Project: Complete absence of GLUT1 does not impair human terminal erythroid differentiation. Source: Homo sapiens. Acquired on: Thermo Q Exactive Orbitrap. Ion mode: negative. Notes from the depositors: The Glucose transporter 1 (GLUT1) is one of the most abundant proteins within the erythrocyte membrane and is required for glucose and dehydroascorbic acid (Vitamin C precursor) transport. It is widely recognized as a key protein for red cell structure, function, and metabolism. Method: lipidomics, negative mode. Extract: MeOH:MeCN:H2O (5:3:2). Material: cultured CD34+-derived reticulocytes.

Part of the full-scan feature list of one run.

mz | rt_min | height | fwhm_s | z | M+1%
315.2540 | 1.80 | 2.9e4 | 4 | - | -
291.1969 | 1.80 | 2.2e4 | 4 | - | -
399.2750 | 1.80 | 1.3e4 | 7 | - | -
255.1603 | 1.80 | 1.1e4 | 4 | - | -
182.1179 | 1.80 | 9.5e3 | 5 | - | -
237.1242 | 1.80 | 9.5e3 | 2 | - | -
325.2385 | 1.80 | 9.0e3 | 5 | - | -
180.1134 | 1.80 | 9.0e3 | 4 | - | -
243.1348 | 1.80 | 8.8e3 | 4 | - | -
146.0812 | 1.81 | 9.4e3 | 3 | - | -
235.9638 | 1.82 | 1.3e4 | 9 | - | -
243.1964 | 1.83 | 4.9e4 | 3 | - | -
467.3491 | 1.83 | 1.8e4 | 2 | - | -
229.1805 | 1.83 | 1.3e4 | 6 | - | -
483.2755 | 1.84 | 5.8e4 | 2 | - | -
775.3705 | 1.84 | 1.9e4 | 2 | - | -
347.1507 | 1.84 | 1.8e4 | 2 | - | -
182.9495 | 1.84 | 9.9e3 | 5 | - | -
489.2496 | 1.84 | 6.8e4 | 6 | 1 | 32
197.1540 | 1.84 | 5.3e4 | 15 | - | -
525.6652 | 1.84 | 5.0e4 | 3 | 2 | 36
617.7772 | 1.84 | 4.1e4 | 2 | - | -
350.1254 | 1.84 | 3.4e4 | 2 | - | -
437.2545 | 1.84 | 2.2e4 | 2 | - | -
299.0264 | 1.84 | 1.9e4 | 17 | - | -
567.2601 | 1.84 | 1.6e4 | 3 | - | -
251.1651 | 1.84 | 1.3e4 | 12 | - | -
132.9222 | 1.84 | 9.1e3 | 5 | - | -
166.0395 | 1.84 | 8.5e3 | 3 | - | -
271.1189 | 1.84 | 8.3e3 | 6 | - | -
1345.7215 | 1.85 | 1.8e4 | 2 | - | -
374.2100 | 1.85 | 1.7e4 | 13 | - | -
239.1649 | 1.85 | 1.1e4 | 17 | - | -
377.9854 | 1.85 | 8.7e3 | 3 | - | -
377.2334 | 1.86 | 1.2e5 | 2 | - | -
1345.3910 | 1.86 | 2.3e4 | 3 | - | -
350.2102 | 1.86 | 1.3e5 | 8 | - | -
315.1969 | 1.86 | 1.7e4 | 2 | - | -
348.2755 | 1.86 | 1.7e4 | 8 | - | -
428.8735 | 1.86 | 1.6e4 | 4 | - | -
249.8918 | 1.86 | 1.4e4 | 6 | - | -
355.2491 | 1.86 | 1.3e4 | 8 | - | -
430.8707 | 1.86 | 1.2e4 | 3 | - | -
182.0927 | 1.86 | 1.2e4 | 10 | - | -
516.2726 | 1.86 | 1.0e4 | 2 | - | -
255.1601 | 1.86 | 9.7e3 | 4 | - | -
231.1242 | 1.86 | 9.0e3 | 2 | - | -
382.1306 | 1.87 | 4.1e4 | 3 | - | -
497.2907 | 1.87 | 1.9e4 | 2 | - | -
1158.1677 | 1.87 | 1.3e4 | 11 | 1 | 92
195.1020 | 1.87 | 9.0e3 | 4 | - | -
132.0442 | 1.87 | 8.4e3 | 3 | - | -
379.1560 | 1.88 | 4.4e4 | 3 | - | -
179.7468 | 1.88 | 2.4e4 | 3 | - | -
365.2330 | 1.88 | 2.1e4 | 3 | - | -
257.1550 | 1.88 | 1.4e4 | 2 | - | -
382.3075 | 1.88 | 1.3e4 | 4 | - | -
317.2122 | 1.88 | 1.2e4 | 9 | - | -
201.0763 | 1.88 | 1.2e4 | 8 | - | -
245.1503 | 1.88 | 1.1e4 | 9 | - | -
237.1241 | 1.88 | 9.3e3 | 3 | - | -
321.1742 | 1.88 | 2.9e4 | 2 | - | -
183.0108 | 1.88 | 2.4e4 | 3 | - | -
585.2859 | 1.88 | 1.6e4 | 2 | - | -
922.5659 | 1.88 | 1.6e4 | 3 | - | -
217.0865 | 1.88 | 1.5e4 | 2 | - | -
246.8948 | 1.88 | 1.2e4 | 6 | - | -
339.2540 | 1.88 | 1.1e4 | 12 | - | -
146.0811 | 1.88 | 9.1e3 | 3 | - | -
267.1966 | 1.89 | 3.3e4 | 21 | - | -
513.6651 | 1.89 | 2.1e4 | 5 | - | -
181.0862 | 1.89 | 1.2e4 | 15 | - | -
199.1082 | 1.89 | 1.1e4 | 8 | - | -
197.0814 | 1.89 | 1.1e4 | 7 | - | -
567.3329 | 1.90 | 3.6e4 | 2 | - | -
501.1346 | 1.90 | 2.6e4 | 2 | - | -
495.2156 | 1.90 | 1.9e4 | 5 | - | -
216.8533 | 1.90 | 1.2e4 | 14 | - | -
461.1161 | 1.90 | 9.8e3 | 5 | - | -
137.0344 | 1.90 | 8.3e3 | 6 | - | -
293.2124 | 1.91 | 1.5e5 | 3 | 1 | 20
291.1967 | 1.91 | 7.2e4 | 2 | - | -
564.1302 | 1.91 | 1.2e4 | 2 | - | -
211.0973 | 1.91 | 1.0e4 | 9 | - | -
158.0893 | 1.91 | 9.0e3 | 6 | - | -
216.9918 | 1.91 | 8.8e3 | 6 | - | -
376.9875 | 1.91 | 8.7e3 | 3 | - | -
235.1701 | 1.91 | 3.5e4 | 2 | - | -
467.3014 | 1.91 | 2.9e4 | 2 | - | -
473.2008 | 1.91 | 2.6e4 | 2 | - | -
256.1998 | 1.91 | 1.1e4 | 3 | - | -
192.1023 | 1.91 | 1.1e4 | 9 | - | -
363.2543 | 1.91 | 1.1e4 | 2 | - | -
159.8929 | 1.91 | 9.2e3 | 4 | - | -
835.4279 | 1.92 | 1.7e4 | 3 | - | -
208.0974 | 1.92 | 9.6e3 | 5 | - | -
177.0913 | 1.92 | 8.7e3 | 5 | - | -
969.1916 | 1.92 | 8.6e3 | 3 | - | -
429.3009 | 1.93 | 4.8e4 | 2 | - | -
198.0766 | 1.93 | 1.3e4 | 8 | - | -
209.1178 | 1.93 | 9.2e3 | 3 | - | -
314.0778 | 1.94 | 9.9e4 | 2 | - | -
315.0752 | 1.94 | 6.8e4 | 2 | - | -
298.0462 | 1.94 | 5.8e4 | 2 | - | -
299.0440 | 1.94 | 4.2e4 | 3 | - | -
529.2573 | 1.94 | 2.5e4 | 3 | - | -
367.2128 | 1.94 | 1.2e4 | 5 | - | -
198.0879 | 1.94 | 1.1e4 | 5 | - | -
264.1817 | 1.94 | 8.3e3 | 3 | - | -
267.1351 | 1.94 | 8.2e3 | 4 | - | -
754.4516 | 1.94 | 2.1e4 | 4 | - | -
235.9638 | 1.94 | 1.0e4 | 3 | - | -
319.2279 | 1.95 | 1.1e5 | 3 | 1 | 23
526.6731 | 1.95 | 7.6e4 | 4 | 2 | 43
323.1686 | 1.95 | 6.6e4 | 7 | 1 | 20
387.0610 | 1.95 | 3.5e4 | 2 | - | -
321.2435 | 1.95 | 1.8e4 | 3 | - | -
422.3278 | 1.96 | 9.4e4 | 4 | 1 | 27
226.1194 | 1.96 | 1.0e4 | 4 | - | -
230.9771 | 1.96 | 8.8e3 | 2 | - | -
451.2703 | 1.97 | 5.0e4 | 2 | - | -
277.2172 | 1.97 | 1.5e4 | 2 | - | -
393.2284 | 1.97 | 1.3e4 | 3 | - | -
267.2330 | 1.97 | 9.6e3 | 5 | - | -
497.2911 | 1.98 | 8.0e4 | 3 | - | -
291.1604 | 1.98 | 6.1e4 | 3 | - | -
501.6652 | 1.98 | 2.1e4 | 4 | - | -
244.1552 | 1.98 | 1.0e4 | 2 | - | -
200.1286 | 1.98 | 9.7e3 | 4 | - | -
519.2963 | 1.99 | 1.0e5 | 4 | 1 | 41
279.1637 | 1.99 | 9.5e4 | 3 | 1 | 19
492.2195 | 1.99 | 5.9e4 | 3 | 2 | 51
143.9902 | 1.99 | 2.0e4 | 62 | - | -
329.1609 | 1.99 | 1.3e4 | 2 | - | -
211.1698 | 1.99 | 6.6e4 | 10 | - | -
257.2122 | 1.99 | 3.7e4 | 7 | - | -
506.3487 | 1.99 | 2.3e4 | 2 | - | -
701.3335 | 2.01 | 8.8e4 | 3 | 1 | 38
491.2118 | 2.01 | 5.8e4 | 3 | - | -
477.2136 | 2.01 | 4.5e4 | 4 | 2 | 32
180.9226 | 2.01 | 3.2e4 | 62 | - | -
415.2072 | 2.01 | 2.3e4 | 2 | - | -
448.1742 | 2.01 | 2.1e4 | 3 | - | -
883.4192 | 2.01 | 1.4e4 | 2 | - | -
245.9031 | 2.01 | 1.2e4 | 10 | - | -
196.0972 | 2.01 | 1.2e4 | 13 | - | -
1159.1673 | 2.01 | 1.1e4 | 6 | - | -
220.1088 | 2.01 | 1.1e4 | 9 | - | -
393.1718 | 2.01 | 1.4e5 | 3 | 1 | 22
396.1459 | 2.01 | 1.2e5 | 3 | 1 | 22
413.2097 | 2.01 | 6.2e4 | 2 | - | -
228.9788 | 2.01 | 2.3e4 | 51 | - | -
543.2159 | 2.01 | 2.0e4 | 3 | - | -
197.8515 | 2.01 | 1.8e4 | 37 | - | -
249.8918 | 2.01 | 1.5e4 | 5 | - | -
327.1452 | 2.01 | 1.4e4 | 2 | - | -
136.0392 | 2.01 | 1.3e4 | 35 | - | -
352.2257 | 2.01 | 1.2e4 | 6 | - | -
277.1651 | 2.01 | 1.2e4 | 6 | - | -
162.0186 | 2.01 | 1.1e4 | 21 | - | -
162.0611 | 2.02 | 7.9e4 | 3 | - | -
183.0111 | 2.02 | 6.6e4 | 3 | - | -
173.8814 | 2.02 | 3.4e4 | 36 | - | -
311.7420 | 2.02 | 2.9e4 | 3 | - | -
411.0941 | 2.02 | 2.6e4 | 2 | - | -
409.1453 | 2.02 | 2.4e4 | 3 | - | -
513.2332 | 2.02 | 2.4e4 | 2 | - | -
488.1287 | 2.02 | 2.2e4 | 2 | - | -
469.1570 | 2.02 | 1.9e4 | 2 | - | -
453.1812 | 2.02 | 1.6e4 | 2 | - | -
412.1196 | 2.02 | 1.5e4 | 2 | - | -
520.2679 | 2.02 | 1.5e4 | 2 | - | -
437.2082 | 2.02 | 1.3e4 | 11 | - | -
1116.2120 | 2.02 | 1.3e4 | 16 | - | -
168.8353 | 2.02 | 1.3e4 | 13 | - | -
505.2269 | 2.02 | 1.3e4 | 3 | - | -
222.9518 | 2.02 | 1.2e4 | 12 | - | -
160.9381 | 2.02 | 1.2e4 | 2 | - | -
199.1154 | 2.02 | 1.2e4 | 3 | - | -
1175.1789 | 2.02 | 1.1e4 | 14 | - | -
242.1394 | 2.02 | 9.4e3 | 5 | - | -
441.2526 | 2.02 | 1.5e5 | 2 | 1 | 26
223.1698 | 2.02 | 3.1e4 | 3 | - | -
514.6730 | 2.02 | 2.8e4 | 6 | 2 | 54
512.2350 | 2.02 | 2.5e4 | 3 | 2 | 58
495.3817 | 2.02 | 2.5e4 | 2 | - | -
573.3312 | 2.02 | 2.4e4 | 2 | - | -
210.9494 | 2.02 | 1.7e4 | 22 | - | -
227.9894 | 2.02 | 1.2e4 | 28 | - | -
376.9875 | 2.02 | 1.2e4 | 6 | - | -
271.1188 | 2.02 | 1.2e4 | 11 | - | -
177.8591 | 2.02 | 1.1e4 | 4 | - | -
171.0766 | 2.02 | 9.4e3 | 6 | - | -
364.2260 | 2.03 | 9.5e4 | 8 | - | -
485.2788 | 2.03 | 7.4e4 | 2 | - | -
325.0783 | 2.03 | 5.2e4 | 4 | - | -
529.3045 | 2.03 | 4.7e4 | 2 | - | -
458.2278 | 2.03 | 3.9e4 | 6 | - | -
429.2133 | 2.03 | 2.4e4 | 2 | - | -
445.2958 | 2.03 | 2.2e4 | 3 | - | -
